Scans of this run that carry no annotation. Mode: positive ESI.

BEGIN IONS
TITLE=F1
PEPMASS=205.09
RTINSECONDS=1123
158.082 3
149.024 100
146.982 27
142.035 3
116.053 9
86.097 2
57.071 9
END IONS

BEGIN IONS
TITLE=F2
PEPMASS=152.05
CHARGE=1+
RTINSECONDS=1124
152.048 100
134.061 2
118.879 1
91.000 1
59.074 16
58.066 14
END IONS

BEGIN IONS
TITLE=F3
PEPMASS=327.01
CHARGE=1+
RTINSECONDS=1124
251.001 18
206.056 6
174.993 45
130.001 3
129.136 3
98.985 100
84.080 2
END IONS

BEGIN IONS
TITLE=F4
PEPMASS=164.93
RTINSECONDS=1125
164.931 90
160.046 15
142.035 100
137.030 5
119.020 35
102.056 8
79.091 3
62.983 7
END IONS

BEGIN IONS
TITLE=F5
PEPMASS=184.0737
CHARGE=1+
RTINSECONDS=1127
184.074 100
125.001 14
86.097 25
60.082 5
END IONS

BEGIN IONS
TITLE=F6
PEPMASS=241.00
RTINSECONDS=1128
232.004 72
223.978 49
213.994 100
205.021 8
136.032 8
90.071 8
82.087 9
END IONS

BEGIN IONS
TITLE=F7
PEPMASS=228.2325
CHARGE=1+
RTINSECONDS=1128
228.233 100
168.964 12
128.954 4
114.962 3
88.077 3
83.086 4
END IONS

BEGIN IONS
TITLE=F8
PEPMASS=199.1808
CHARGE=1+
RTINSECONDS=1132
199.181 74
175.986 12
157.976 3
111.117 11
100.076 33
83.086 3
74.097 100
69.071 13
END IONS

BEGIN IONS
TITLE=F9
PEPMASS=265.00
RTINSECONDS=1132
256.004 35
241.988 100
223.978 45
END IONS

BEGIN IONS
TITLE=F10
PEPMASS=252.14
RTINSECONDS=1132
241.988 31
223.978 14
174.992 5
162.965 5
132.103 4
104.108 46
98.985 100
97.941 3
71.914 3
69.035 3
END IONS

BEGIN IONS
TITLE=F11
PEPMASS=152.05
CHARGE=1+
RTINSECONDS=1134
152.048 100
113.149 1
102.007 1
59.074 17
58.066 13
END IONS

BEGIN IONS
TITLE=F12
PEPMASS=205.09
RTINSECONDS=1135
205.091 3
158.082 5
150.027 5
149.024 100
146.982 26
142.036 2
116.053 12
57.071 9
END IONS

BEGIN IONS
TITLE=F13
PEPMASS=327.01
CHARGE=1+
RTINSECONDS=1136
251.002 19
185.949 2
174.993 45
98.985 100
END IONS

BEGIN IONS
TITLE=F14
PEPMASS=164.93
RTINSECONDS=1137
164.931 91
160.046 19
142.035 100
141.814 3
138.120 3
137.030 6
124.025 4
119.019 33
102.056 7
62.983 14
61.911 3
END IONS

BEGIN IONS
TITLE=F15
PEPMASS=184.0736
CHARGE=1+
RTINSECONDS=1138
184.074 100
125.000 14
98.985 1
86.097 23
60.082 6
END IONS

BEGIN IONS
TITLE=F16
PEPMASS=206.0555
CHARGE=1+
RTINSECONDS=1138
206.055 29
156.183 3
150.027 13
149.024 100
146.982 64
142.036 5
116.053 30
100.022 2
95.884 2
86.097 4
57.071 5
END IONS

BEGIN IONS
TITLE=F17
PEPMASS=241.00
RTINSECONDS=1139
232.004 74
223.978 63
213.993 100
137.122 9
136.093 9
60.045 8
57.916 6
51.064 6
END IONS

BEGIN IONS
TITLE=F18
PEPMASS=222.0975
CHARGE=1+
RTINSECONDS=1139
222.098 100
198.986 4
186.077 5
176.092 58
158.082 13
158.013 6
103.040 5
98.976 4
END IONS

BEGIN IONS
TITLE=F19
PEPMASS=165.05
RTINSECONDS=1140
160.046 15
142.036 100
137.030 6
124.025 6
119.020 37
102.056 13
62.983 6
END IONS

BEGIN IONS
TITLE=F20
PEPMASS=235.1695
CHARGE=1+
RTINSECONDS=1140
235.170 100
179.205 2
179.108 9
148.879 3
147.120 2
144.993 4
128.954 13
112.074 5
57.071 2
END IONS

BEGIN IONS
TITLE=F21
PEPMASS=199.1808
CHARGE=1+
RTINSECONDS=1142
199.182 66
175.986 12
157.975 2
117.103 3
111.118 15
100.077 37
74.097 100
69.071 11
END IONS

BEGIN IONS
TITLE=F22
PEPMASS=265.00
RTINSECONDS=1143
256.004 29
241.989 100
223.978 44
END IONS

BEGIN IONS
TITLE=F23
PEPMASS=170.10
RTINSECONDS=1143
170.097 100
152.071 2
114.962 2
104.054 2
89.072 66
83.087 3
76.901 2
72.045 33
END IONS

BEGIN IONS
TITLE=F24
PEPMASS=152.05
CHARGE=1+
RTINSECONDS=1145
152.048 100
134.061 2
134.007 1
89.061 1
59.074 18
58.066 13
END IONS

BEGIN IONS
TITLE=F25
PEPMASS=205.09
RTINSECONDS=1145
158.082 5
150.027 6
149.024 100
146.982 18
142.035 2
116.053 11
86.098 2
57.071 11
END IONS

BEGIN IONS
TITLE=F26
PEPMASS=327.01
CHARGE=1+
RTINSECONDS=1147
327.010 3
296.226 2
265.028 3
251.001 21
206.056 5
174.993 46
153.828 2
98.985 100
END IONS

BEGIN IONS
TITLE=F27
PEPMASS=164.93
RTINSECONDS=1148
164.931 91
160.046 19
143.037 7
142.036 100
137.030 8
127.061 4
124.025 8
119.020 38
102.056 9
95.968 4
73.006 3
62.983 20
54.026 3
END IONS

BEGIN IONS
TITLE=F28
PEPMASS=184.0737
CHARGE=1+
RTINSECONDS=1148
184.074 100
125.000 13
87.101 2
86.097 25
60.082 6
END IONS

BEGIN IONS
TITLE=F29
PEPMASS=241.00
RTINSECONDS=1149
232.004 60
223.977 61
213.993 100
199.888 8
177.813 8
103.077 8
66.975 7
60.046 9
END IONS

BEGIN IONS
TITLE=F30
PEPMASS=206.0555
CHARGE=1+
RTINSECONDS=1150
206.055 27
163.796 2
150.027 11
149.024 100
146.982 53
142.036 5
116.053 38
100.996 2
86.097 5
57.071 10
END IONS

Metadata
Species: Microbacterium_sp
Mass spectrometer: Q Exactive
Preparation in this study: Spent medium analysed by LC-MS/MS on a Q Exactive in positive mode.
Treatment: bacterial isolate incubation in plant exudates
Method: Q Exactive, positive mode, LC-MS/MS
Strain: URHA0036
Material: spent medium
Project: Avena isolates exudates uptake
Tags: Avena, isolates, exudates, uptake
